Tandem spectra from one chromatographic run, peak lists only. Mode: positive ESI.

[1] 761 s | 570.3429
184.0075	10
184.9977	6
185.9764	3
385.3784	4
509.2648	16
525.4055	3
550.4369	2
552.3847	100
553.4760	12

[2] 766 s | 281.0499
123.1357	7
155.1385	5
169.1448	6
211.1710	21
221.1237	23
223.1235	9
235.1846	15
245.2449	29
262.2867	6
263.2038	100

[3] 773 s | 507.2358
383.2924	27
414.7167	28
419.2085	37
420.1574	43
447.1479	65
462.3658	41
488.4003	71
489.3633	100
490.4151	37
498.7009	36

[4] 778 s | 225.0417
144.9369	6
165.1345	9
179.1533	19
183.0871	22
189.2374	14
197.1797	6
207.1146	69
208.0383	9
208.9754	100
210.0424	6

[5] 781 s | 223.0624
177.0333	21
205.1684	14
207.0245	100
208.9564	5

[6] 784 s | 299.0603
199.0690	5
211.1776	5
239.1174	9
253.2740	5
257.1783	6
263.2211	11
271.2219	4
281.2471	43
282.1915	14
283.0098	100

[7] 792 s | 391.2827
113.0417	32
148.9362	98
166.9543	21
260.9682	21
279.0796	100
346.2711	5
373.2836	10

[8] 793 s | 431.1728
215.0935	12
241.2568	16
271.2116	24
279.1607	12
319.0593	30
320.8716	38
335.1926	76
343.0630	16
375.1492	100
413.2262	7

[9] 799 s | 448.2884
157.0864	2
269.2062	5
305.1826	3
329.0908	15
389.2687	6
402.3936	6
403.1987	100
430.3256	3
432.0505	3

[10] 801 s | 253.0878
97.0787	7
193.0421	15
195.0238	52
197.1808	6
207.1531	19
210.1733	6
210.9923	54
217.0873	25
235.1172	100
236.2003	5

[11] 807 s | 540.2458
179.0458	5
181.0251	10
195.0407	5
209.0560	4
283.1080	8
313.1184	25
369.1810	55
439.1258	70
479.1839	4
495.1881	100

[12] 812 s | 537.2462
104.1066	35
149.0441	84
184.0723	64
281.0491	72
282.0501	83
299.0602	90
300.0609	100
416.0348	75
419.8506	49
478.8625	51

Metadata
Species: Mus musculus
MS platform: LTQ Orbitrap Velos Pro
Preparation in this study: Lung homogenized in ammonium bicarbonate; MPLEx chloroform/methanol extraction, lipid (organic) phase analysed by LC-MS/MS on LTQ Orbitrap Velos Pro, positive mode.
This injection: method: lipidomics LC-MS/MS positive mode, LTQ Orbitrap Velos Pro; time: 2 days; material: lung
Title: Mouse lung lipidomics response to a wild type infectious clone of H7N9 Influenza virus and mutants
